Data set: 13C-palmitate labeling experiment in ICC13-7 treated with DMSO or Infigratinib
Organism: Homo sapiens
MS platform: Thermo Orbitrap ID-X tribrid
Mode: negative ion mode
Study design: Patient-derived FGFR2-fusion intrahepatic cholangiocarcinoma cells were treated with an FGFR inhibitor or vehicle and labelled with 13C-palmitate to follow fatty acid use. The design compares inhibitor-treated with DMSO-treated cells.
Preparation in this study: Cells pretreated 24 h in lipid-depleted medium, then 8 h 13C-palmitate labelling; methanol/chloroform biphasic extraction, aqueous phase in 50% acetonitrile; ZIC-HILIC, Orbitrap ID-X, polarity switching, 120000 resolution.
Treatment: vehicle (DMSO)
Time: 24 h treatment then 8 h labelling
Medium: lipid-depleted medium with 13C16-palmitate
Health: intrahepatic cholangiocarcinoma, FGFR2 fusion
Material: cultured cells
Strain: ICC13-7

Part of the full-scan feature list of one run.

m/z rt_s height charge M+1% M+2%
116.929 367 2.4e6 - - -
175.043 368 4.6e6 1 2 1
178.051 368 3.2e6 1 0 -
132.012 368 2.4e6 1 3 3
132.012 369 2.7e6 1 4 2
116.929 369 2.5e6 - - -
132.012 372 3.0e6 1 4 2
132.012 374 3.1e6 1 4 4
116.929 374 2.3e6 - - -
132.012 375 2.8e6 1 4 5
180.058 375 1.9e6 1 5 -
132.012 376 3.1e6 1 4 4
116.929 376 2.2e6 - - -
175.043 377 4.7e6 1 5 -
178.051 377 2.9e6 - - -
132.012 379 3.5e6 1 3 -
116.929 379 2.4e6 - - -
132.012 381 3.5e6 1 0 2
175.043 383 4.2e6 1 6 -
89.024 383 3.5e6 - - -
116.929 383 2.0e6 - - -
175.043 386 4.1e6 - - -
132.012 386 3.0e6 - - -
94.981 388 3.6e6 - - -
132.012 388 2.8e6 - - -
89.024 390 5.2e6 1 2 -
175.043 390 4.7e6 - - -
124.991 393 2.9e6 1 2 4
132.012 393 2.4e6 - - -
175.043 395 4.9e6 - - -
124.991 395 4.2e6 1 1 3
94.981 395 4.0e6 - - -
116.929 395 1.9e6 - - -
89.024 397 7.5e6 - - -
124.991 397 3.6e6 1 2 1
132.012 397 2.2e6 - - -
132.012 400 1.9e6 - - -
89.024 402 1.0e7 - - -
94.981 405 3.7e6 - - -
175.043 405 4.5e6 1 6 -
89.024 407 1.6e7 - - -
128.035 407 1.9e6 1 4 1
237.091 409 5.9e6 1 7 4
80.917 409 2.8e6 - - -
89.024 412 1.7e7 - - -
89.024 414 1.9e7 1 4 -
175.043 414 4.0e6 - - -
80.917 414 2.5e6 - - -
78.919 414 2.4e6 - - -
175.043 417 4.2e6 - - -
89.024 419 2.6e7 1 3 -
89.024 423 2.8e7 - - -
187.042 423 4.5e6 1 1 1
175.043 424 4.5e6 - - -
218.103 428 1.5e7 1 9 1
175.043 429 4.5e6 1 0 -
89.024 431 3.7e7 1 4 -
175.043 434 4.2e6 - - -
187.042 434 2.2e6 1 5 -
89.024 435 4.0e7 1 3 -
94.981 438 3.0e6 - - -
187.042 440 2.7e6 1 9 2
89.024 442 4.4e7 - - -
187.042 442 4.8e6 1 5 1
175.043 442 4.0e6 - - -
289.102 442 2.0e6 - - -
89.024 445 4.7e7 1 3 -
175.043 445 3.7e6 - - -
94.981 447 3.3e6 - - -
175.043 448 3.9e6 1 5 3
89.024 452 4.7e7 1 4 -
187.042 452 3.9e6 1 6 1
89.024 454 4.7e7 1 4 1
175.043 454 3.7e6 1 2 1
187.042 457 3.6e6 1 3 -
94.981 459 2.8e6 - - -
187.042 460 5.0e6 1 6 1
175.043 460 3.7e6 1 0 -
89.024 461 4.4e7 1 0 -
89.024 464 4.4e7 - - -
175.043 464 3.8e6 1 2 -
187.042 464 3.6e6 1 3 1
89.024 466 4.4e7 - - -
94.981 468 2.5e6 - - -
164.072 468 1.9e6 1 4 -
187.042 469 3.6e6 - - -
89.024 471 4.0e7 - - -
175.043 471 3.3e6 1 7 3
164.072 471 2.8e6 1 3 -
164.072 473 3.8e6 - - -
89.024 476 3.4e7 - - -
164.072 476 4.5e6 1 10 -
175.043 476 3.8e6 - - -
187.042 476 3.5e6 1 4 -
89.024 478 3.1e7 - - -
187.042 478 2.5e6 1 5 1
164.072 479 5.1e6 1 3 -
89.024 482 2.3e7 - - -
94.981 482 2.7e6 - - -
134.895 487 2.4e6 - - -
175.043 488 4.5e6 - - -
164.072 492 3.2e6 - - -
134.895 492 2.7e6 - - -
94.981 492 2.7e6 - - -
134.895 497 3.0e6 - - -
175.043 501 4.1e6 1 1 1
134.895 501 3.5e6 - - -
130.087 506 4.0e6 - - -
307.112 506 2.7e6 1 13 3
228.127 506 2.4e6 1 12 -
130.087 511 1.5e7 1 6 -
175.043 511 6.2e6 1 6 -
134.895 512 2.4e6 1 0 1
130.087 515 2.1e7 1 2 -
175.043 515 7.8e6 1 2 -
89.024 515 3.4e6 - - -
130.087 520 1.8e7 1 3 -
175.043 525 7.5e6 1 2 3
134.895 529 4.2e6 - - -
134.895 534 4.8e6 - - -
287.122 534 4.6e6 1 6 -
131.057 534 2.1e6 1 3 -
128.035 535 2.4e6 1 1 1
130.087 538 1.7e7 1 0 -
134.895 538 5.3e6 - - -
130.087 539 6.2e6 1 0 1
130.087 543 1.2e7 1 0 -
175.043 543 6.1e6 1 6 3
134.895 543 5.2e6 1 0 38
134.895 544 2.3e6 1 0 86
130.087 548 7.9e6 - - -
134.895 548 6.5e6 1 0 31
128.035 548 3.2e6 1 7 -
130.087 548 2.7e6 - - -
134.895 548 2.7e6 1 0 75
134.895 552 6.6e6 1 0 31
128.035 552 5.4e6 1 4 -
175.043 552 4.9e6 1 2 -
134.895 553 2.2e6 1 2 95
128.035 557 1.4e7 1 0 3
134.895 557 6.7e6 1 1 31
128.035 558 7.6e6 1 0 6
175.043 558 4.2e6 - - -
128.035 561 3.1e7 1 0 1
134.895 561 6.8e6 1 1 31
237.091 561 5.6e6 - - -
128.035 562 1.3e7 1 0 3
128.035 566 4.8e7 1 0 2
258.075 566 2.2e6 1 7 26
222.098 566 2.1e6 1 7 4
128.035 567 1.8e7 1 0 4
134.895 567 2.8e6 - - -
128.035 570 4.9e7 1 0 1
129.039 570 2.5e6 1 2 7
134.895 571 5.0e6 - - -
128.035 575 3.3e7 1 0 2
128.035 576 4.5e6 1 2 -
128.035 580 1.2e7 1 1 -
237.091 594 2.6e8 1 0 5
238.095 594 2.1e7 1 8 5
475.190 599 1.0e7 - - -
96.970 603 4.1e6 - - -
187.072 603 3.7e6 1 7 -
146.046 603 1.9e6 1 5 10
134.895 608 6.5e6 1 7 43
116.072 608 2.5e6 - - -
146.046 608 2.1e6 1 4 29
134.895 609 3.8e6 1 11 75
134.895 613 8.9e6 1 5 31
134.895 613 6.3e6 1 0 45
134.895 617 8.1e6 1 0 35
134.895 622 7.6e6 1 0 33
98.967 626 1.9e6 - - -
134.895 627 4.0e6 - - -
96.970 631 5.3e6 - - -
258.075 631 1.9e6 1 7 26
134.895 632 7.9e6 1 1 20
175.063 635 2.8e6 1 0 1
98.967 635 2.0e6 - - -
173.057 636 1.0e7 - - -
96.970 640 5.7e6 - - -
155.046 640 2.0e6 1 6 12
173.057 641 2.1e7 1 6 1
175.063 641 1.4e7 1 0 1
134.895 641 9.3e6 1 1 33
173.057 645 2.9e7 1 4 27
96.970 645 7.0e6 1 1 36
155.046 645 3.0e6 1 4 1
174.060 645 2.1e6 1 11 21
173.057 645 1.7e7 1 7 18
134.895 645 1.0e7 1 1 9
196.075 645 4.8e6 1 4 30
146.082 649 2.9e6 1 5 -
134.895 650 2.8e6 1 2 58
96.970 654 6.9e6 1 1 36
134.895 654 5.6e6 1 0 33
146.082 654 2.5e6 1 5 -
173.057 655 3.2e6 - - -
134.895 659 2.1e6 1 0 87
217.030 663 2.4e6 1 5 1
134.895 664 5.6e6 - - -
96.970 672 6.9e6 - - -
253.086 677 8.0e6 1 7 3
98.967 677 2.6e6 - - -
289.063 677 2.2e6 - - -
96.970 682 6.7e6 - - -
98.967 687 2.3e6 - - -
134.895 687 2.0e6 1 0 39
96.970 692 5.7e6 - - -
215.033 707 1.1e7 1 0 -
96.970 707 5.7e6 - - -
242.080 707 3.8e6 1 6 -
98.967 707 2.2e6 - - -
70.946 717 2.3e6 - - -
128.035 717 3.3e6 1 0 6
215.033 721 1.1e7 - - -
217.030 721 3.5e6 1 5 -
72.943 721 2.1e6 - - -
128.035 722 3.1e6 1 0 7
98.967 726 2.5e6 - - -
124.007 726 4.4e7 1 0 8
134.895 726 3.4e6 1 0 32
128.035 726 2.2e6 1 1 -
124.007 730 8.2e7 1 0 5
96.970 730 6.1e6 - - -
134.895 730 3.6e6 - - -
134.895 731 2.1e6 - - -
124.007 735 1.5e7 1 0 25
124.007 739 3.5e6 - - -
145.062 744 3.5e7 1 0 1
127.051 744 2.7e6 1 0 -
96.970 744 2.7e6 - - -
131.046 744 2.3e6 1 10 -
146.065 744 2.0e6 1 9 1
145.062 745 1.1e7 1 0 2
131.046 748 6.2e6 1 0 -
145.062 749 2.0e7 1 0 -
131.046 749 5.3e6 1 0 1
131.046 753 6.3e6 1 0 -
145.062 754 7.9e6 1 0 -
218.993 758 1.9e6 1 2 2
145.062 758 5.8e6 1 2 -
131.046 758 3.9e6 1 0 -
131.046 763 2.2e6 1 0 -
105.000 768 2.0e6 1 1 -
214.048 771 2.0e7 1 4 1
147.049 771 4.2e6 1 1 1
146.046 772 3.5e7 1 0 1
148.052 772 1.5e7 1 0 20
147.049 772 5.1e6 1 1 1
149.056 772 4.0e6 1 2 19
146.046 776 3.5e7 1 0 1
149.056 776 3.8e6 1 2 20
128.035 776 2.9e6 1 11 2
102.056 776 2.1e6 - - -
105.000 776 2.0e6 1 1 1
146.046 777 3.0e7 1 0 1
148.052 777 1.3e7 1 0 24
128.035 777 1.9e6 1 16 1
149.056 780 3.4e6 1 19 13
146.046 781 1.4e7 1 0 25
147.049 781 3.1e6 1 1 1
146.046 785 9.0e6 1 0 -
96.970 785 4.3e6 - - -
174.041 785 2.7e6 1 12 26
174.041 786 2.2e6 1 15 1
96.970 794 7.6e6 - - -
132.030 794 2.3e6 1 18 19
132.030 795 2.2e6 1 12 22
96.970 799 7.7e6 - - -
244.059 799 5.2e6 1 5 1
132.030 799 3.9e6 1 7 18
78.959 799 3.5e6 - - -
132.030 799 2.3e6 1 5 25
96.970 803 6.9e6 - - -
132.030 803 3.1e6 1 0 23
78.959 808 2.8e6 - - -
606.074 813 2.6e6 1 20 -
302.533 813 2.2e6 1 25 -
117.019 818 7.4e6 1 4 22
78.959 818 6.1e6 - - -
117.019 818 5.7e6 1 5 29
78.959 822 7.5e6 - - -
210.028 822 7.3e6 1 3 1
117.019 822 2.9e6 1 9 2
78.959 827 5.4e6 - - -
94.981 827 2.0e6 - - -
145.014 828 7.1e6 1 14 -
179.056 828 3.8e6 1 6 1
147.021 828 2.9e6 1 0 21
96.970 831 4.0e6 - - -
179.056 831 3.5e6 1 6 1
78.959 831 3.3e6 - - -
145.014 831 2.8e6 - - -
96.970 841 5.2e6 - - -
94.981 841 2.0e6 - - -
96.970 851 2.1e6 - - -
96.970 856 1.9e6 - - -
133.014 861 5.6e6 1 1 24
133.014 862 5.3e6 1 1 25
133.014 865 5.0e6 1 0 27
133.014 866 3.9e6 1 0 29
133.014 870 3.7e6 1 0 14
94.981 870 2.1e6 - - -
94.981 889 2.0e6 - - -
140.012 900 1.9e6 1 0 -
140.012 902 1.9e6 1 0 -
140.012 905 2.1e6 1 0 1
140.012 908 2.0e6 1 0 1
140.012 910 2.0e6 - - -
305.069 924 5.8e6 2 28 -
611.144 924 4.1e6 1 28 8
306.072 924 2.9e6 2 36 -
613.151 924 2.0e6 1 39 8
96.960 929 5.4e6 - - -
96.960 934 2.7e7 1 0 5
194.927 934 4.4e6 1 0 8
194.927 935 3.3e6 1 0 10
96.960 937 2.6e7 1 0 5
194.927 938 3.9e6 1 0 7
96.960 942 1.3e7 - - -
173.104 1102 1.9e6 1 6 -
100.986 1213 2.6e6 - - -
100.986 1216 4.0e6 - - -
188.939 1216 2.9e6 - - -
100.986 1218 5.3e6 1 0 1
162.960 1218 4.3e6 1 0 1
166.957 1218 2.6e6 - - -
122.968 1218 2.2e6 1 1 -
144.975 1218 2.0e6 - - -
100.986 1221 6.2e6 1 0 -
188.939 1221 6.1e6 - - -
162.960 1221 5.2e6 1 1 1
122.968 1221 2.4e6 1 1 -
100.986 1223 7.3e6 1 0 -
162.960 1223 5.8e6 1 1 1
144.975 1223 3.6e6 1 0 -
166.957 1223 3.3e6 1 1 -
122.968 1223 2.9e6 - - -
228.932 1226 7.8e6 - - -
188.939 1226 7.1e6 - - -
144.975 1226 4.1e6 1 0 -
166.957 1226 3.3e6 1 1 -
122.967 1226 2.9e6 - - -
100.986 1228 8.2e6 - - -
188.939 1228 6.6e6 - - -
294.903 1228 4.5e6 1 3 -
162.960 1229 6.0e6 1 1 -
144.975 1229 4.6e6 1 2 1
166.957 1231 3.7e6 - - -
122.967 1231 2.9e6 1 0 -
100.986 1233 8.3e6 - - -
144.975 1233 4.9e6 - - -
188.939 1235 6.2e6 - - -
204.913 1235 2.8e6 - - -
122.968 1235 2.7e6 - - -
122.967 1236 2.0e6 - - -
100.986 1238 9.1e6 1 1 -
144.975 1238 5.7e6 1 0 1
162.960 1238 5.6e6 1 1 -
122.967 1238 3.2e6 - - -
166.957 1240 3.4e6 1 1 -
100.986 1242 8.7e6 - - -
166.957 1242 3.7e6 - - -
122.968 1242 2.8e6 1 1 -
122.967 1243 2.4e6 1 1 -
100.986 1245 9.3e6 - - -
144.975 1245 5.6e6 - - -
122.967 1245 3.0e6 - - -
144.975 1247 5.3e6 - - -
294.904 1247 4.6e6 - - -
122.967 1248 2.2e6 - - -
100.986 1249 9.7e6 - - -
122.968 1249 3.1e6 - - -
188.939 1250 6.5e6 - - -
162.960 1250 5.5e6 - - -
100.986 1250 1.9e6 - - -
144.975 1252 6.4e6 1 2 -
100.986 1254 1.0e7 1 1 -
166.957 1254 3.9e6 - - -
162.960 1255 6.0e6 1 0 1
122.968 1255 3.5e6 1 1 1
100.986 1255 2.4e6 1 3 -
166.957 1255 2.2e6 - - -
100.986 1256 1.0e7 1 1 -
144.975 1256 6.3e6 1 2 -
166.957 1256 4.1e6 - - -
122.968 1258 2.9e6 - - -
122.967 1259 3.4e6 - - -
100.986 1259 2.3e6 1 0 3
166.958 1259 2.1e6 1 0 -
100.986 1261 1.0e7 1 0 1
144.975 1261 6.7e6 - - -
188.939 1261 6.6e6 - - -
162.960 1261 6.0e6 - - -
166.957 1261 4.2e6 1 0 1
122.968 1261 3.4e6 - - -
188.939 1263 6.6e6 - - -
162.960 1263 6.1e6 - - -
166.957 1263 4.0e6 1 0 1
